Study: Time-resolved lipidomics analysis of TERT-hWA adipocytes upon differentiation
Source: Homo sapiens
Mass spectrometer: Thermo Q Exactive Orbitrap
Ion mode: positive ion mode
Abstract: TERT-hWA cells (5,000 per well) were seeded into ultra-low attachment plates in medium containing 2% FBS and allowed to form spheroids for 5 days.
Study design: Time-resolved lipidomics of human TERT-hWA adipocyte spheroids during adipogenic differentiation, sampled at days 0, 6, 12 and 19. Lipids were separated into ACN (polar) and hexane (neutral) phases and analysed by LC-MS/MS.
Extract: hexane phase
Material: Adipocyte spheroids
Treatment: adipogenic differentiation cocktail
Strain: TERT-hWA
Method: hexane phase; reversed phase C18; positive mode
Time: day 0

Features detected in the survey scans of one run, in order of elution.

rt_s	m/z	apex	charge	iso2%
212	271.2059	4.0e4	-	-
212	295.9569	2.6e4	-	-
212	273.1389	2.6e4	-	-
212	318.2428	2.5e4	-	-
215	328.3577	1.6e5	1	-
215	446.3484	1.1e5	1	-
215	455.3459	7.7e4	-	-
215	486.7980	3.4e4	-	-
218	452.3377	1.3e5	1	-
218	654.3328	8.8e4	1	-
218	433.3328	6.8e4	-	-
218	682.8070	4.6e4	-	-
218	424.8974	4.5e4	-	-
218	416.3740	3.5e4	-	-
218	505.8629	2.8e4	-	-
218	406.2448	2.3e4	-	-
218	301.2934	2.0e4	-	-
220	378.3583	2.0e5	-	-
220	333.3002	1.7e5	1	-
220	682.3643	1.0e5	1	-
220	287.2369	5.9e4	-	-
220	389.2690	4.8e4	-	-
220	539.3200	4.6e4	-	-
220	447.9047	3.5e4	-	-
220	444.2872	3.5e4	-	-
220	394.2962	2.7e4	-	-
220	301.9007	2.6e4	-	-
220	330.2282	2.5e4	-	-
220	424.3063	2.5e4	-	-
220	462.1473	2.4e4	-	-
223	375.1959	1.9e5	-	-
223	456.2305	1.1e5	-	-
223	456.3691	9.5e4	-	-
223	804.6054	8.8e4	-	-
223	368.2800	6.4e4	-	-
223	271.0330	5.0e4	-	-
223	396.3113	4.4e4	-	-
223	556.1746	3.2e4	-	-
223	604.7907	3.1e4	-	-
223	300.2784	2.5e4	-	-
223	317.8859	2.4e4	-	-
223	515.8925	2.3e4	-	-
223	423.2928	2.0e4	-	-
226	356.3527	1.5e5	-	-
226	760.5791	1.2e5	1	-
226	411.1726	6.5e4	-	-
226	436.2623	4.9e4	-	-
226	422.3269	3.9e4	-	-
226	362.3270	3.2e4	-	-
226	261.1100	2.8e4	-	-
226	460.7836	2.4e4	-	-
226	303.2723	2.3e4	-	-
226	393.2865	2.3e4	-	-
226	306.1914	2.2e4	-	-
228	422.3848	1.0e5	1	-
228	388.3425	3.9e4	-	-
228	369.8882	3.6e4	-	-
228	372.3477	2.6e4	-	-
228	698.7923	2.4e4	-	-
228	392.7961	2.2e4	-	-
231	716.5528	1.9e5	1	-
231	285.2215	4.6e4	-	-
231	335.2558	3.6e4	-	-
231	378.9008	2.8e4	-	-
231	375.0668	2.8e4	-	-
231	606.7878	2.7e4	-	-
231	376.2337	2.6e4	-	-
231	292.2124	2.2e4	-	-
234	513.3887	2.9e4	-	-
236	311.2948	1.4e5	1	-
236	377.3267	6.3e4	-	-
236	508.8577	6.2e4	-	-
236	323.1902	3.7e4	-	-
236	314.2328	3.5e4	-	-
236	310.2231	3.5e4	-	-
239	387.2742	1.6e5	-	-
239	474.3430	1.6e5	-	-
239	304.8947	1.2e5	-	-
239	440.8699	1.1e5	-	-
239	398.3998	7.9e4	-	-
239	412.3432	7.9e4	-	-
239	356.9099	7.2e4	-	-
239	300.1810	6.6e4	-	-
239	482.8569	6.6e4	-	-
239	313.3660	6.5e4	-	-
239	370.1289	5.4e4	-	-
239	253.1432	4.4e4	-	-
241	337.2356	2.3e5	-	-
241	270.2794	2.2e5	-	-
241	274.2169	1.1e5	-	-
241	372.8823	7.9e4	-	-
241	615.4880	6.6e4	-	-
241	259.2058	6.3e4	-	-
241	488.3761	5.8e4	-	-
241	576.8451	5.0e4	-	-
241	298.3472	4.6e4	-	-
241	268.1547	4.0e4	-	-
244	350.8223	4.9e4	-	-
244	427.8475	3.5e4	-	-
247	357.2432	2.2e5	-	-
247	420.2562	4.9e4	-	-
247	689.4931	3.8e4	-	-
247	352.2334	3.1e4	-	-
250	369.3847	1.4e5	1	-
250	394.2960	1.3e5	-	-
250	423.2908	5.6e4	-	-
250	424.8979	4.6e4	-	-
250	273.2214	3.3e4	-	-
252	398.2696	1.8e5	-	-
252	468.3483	1.6e5	1	-
252	349.2376	1.0e5	-	-
252	364.8106	5.9e4	-	-
252	371.2195	5.7e4	-	-
252	422.3478	4.4e4	-	-
252	508.1894	3.8e4	-	-
252	338.7969	3.6e4	-	-
252	362.3267	3.6e4	-	-
252	441.3008	2.9e4	-	-
252	742.7632	2.5e4	-	-
255	440.3166	1.4e5	-	-
255	454.3317	1.1e5	-	-
255	645.4666	5.8e4	-	-
255	428.8391	4.7e4	-	-
255	275.2374	4.1e4	-	-
255	371.3722	4.0e4	-	-
255	451.3254	2.5e4	-	-
258	623.4536	9.1e4	2	-
258	537.1500	4.6e4	-	-
258	378.3348	3.5e4	-	-
258	375.0667	3.3e4	-	-
258	251.1275	2.6e4	-	-
258	328.2486	2.2e4	-	-
261	601.4403	1.0e5	-	-
261	313.2741	9.8e4	-	-
261	325.3105	8.4e4	-	-
261	371.1016	7.6e4	-	-
261	457.3297	4.9e4	-	-
261	463.2827	4.4e4	-	-
261	386.3638	3.5e4	-	-
261	309.2041	3.1e4	-	-
261	406.2445	2.9e4	-	-
261	327.2898	2.9e4	-	-
261	401.4107	2.8e4	-	-
261	356.3890	2.2e4	-	-
263	330.3007	1.6e5	1	-
263	579.4275	1.5e5	2	-
263	370.3687	1.2e5	-	-
263	335.2559	1.0e5	-	-
263	385.3787	7.6e4	-	-
263	295.2634	6.3e4	-	-
263	372.3474	5.3e4	-	-
263	342.3007	4.4e4	-	-
263	406.7846	3.3e4	-	-
266	446.3636	1.8e5	-	-
266	557.4145	1.7e5	2	-
269	486.3588	8.5e4	-	-
269	327.3817	2.9e4	-	-
271	288.2326	2.2e5	-	-
271	535.4013	1.7e5	2	-
271	391.3420	7.7e4	-	-
274	459.2667	2.1e5	-	-
274	476.2936	2.0e5	-	-
274	513.3884	1.8e5	2	-
274	282.2795	8.3e4	-	-
274	253.2161	2.5e4	-	-
277	470.3641	2.3e5	1	-
277	256.2638	2.2e5	1	-
277	381.2428	9.8e4	-	-
277	271.0331	5.0e4	-	-
277	267.1207	3.7e4	-	-
279	491.3748	1.8e5	2	-
279	317.0425	1.7e5	-	-
279	347.3160	1.5e5	-	-
279	385.2356	1.2e5	-	-
279	369.2982	5.9e4	-	-
279	964.7164	4.0e4	-	-
279	554.7858	2.8e4	-	-
279	681.4959	2.7e4	-	-
279	495.8343	2.4e4	-	-
282	358.2509	2.3e5	-	-
282	469.3620	1.7e5	2	-
282	406.3297	1.7e5	1	-
282	920.6892	5.6e4	-	-
282	414.8679	3.3e4	-	-
285	315.2323	6.6e4	-	-
285	480.3894	3.5e4	-	-
285	348.2388	3.2e4	-	-
287	384.3478	1.6e5	-	-
287	429.4058	1.6e5	-	-
287	325.2717	1.4e5	-	-
287	447.3488	1.2e5	2	-
287	271.2271	4.9e4	-	-
287	300.2782	3.7e4	-	-
287	388.2548	3.2e4	-	-
287	482.8567	2.9e4	-	-
287	740.7654	2.8e4	-	-
290	513.3586	2.3e5	-	-
290	558.4167	2.3e5	-	-
290	415.2496	1.1e5	-	-
290	384.3841	9.4e4	-	-
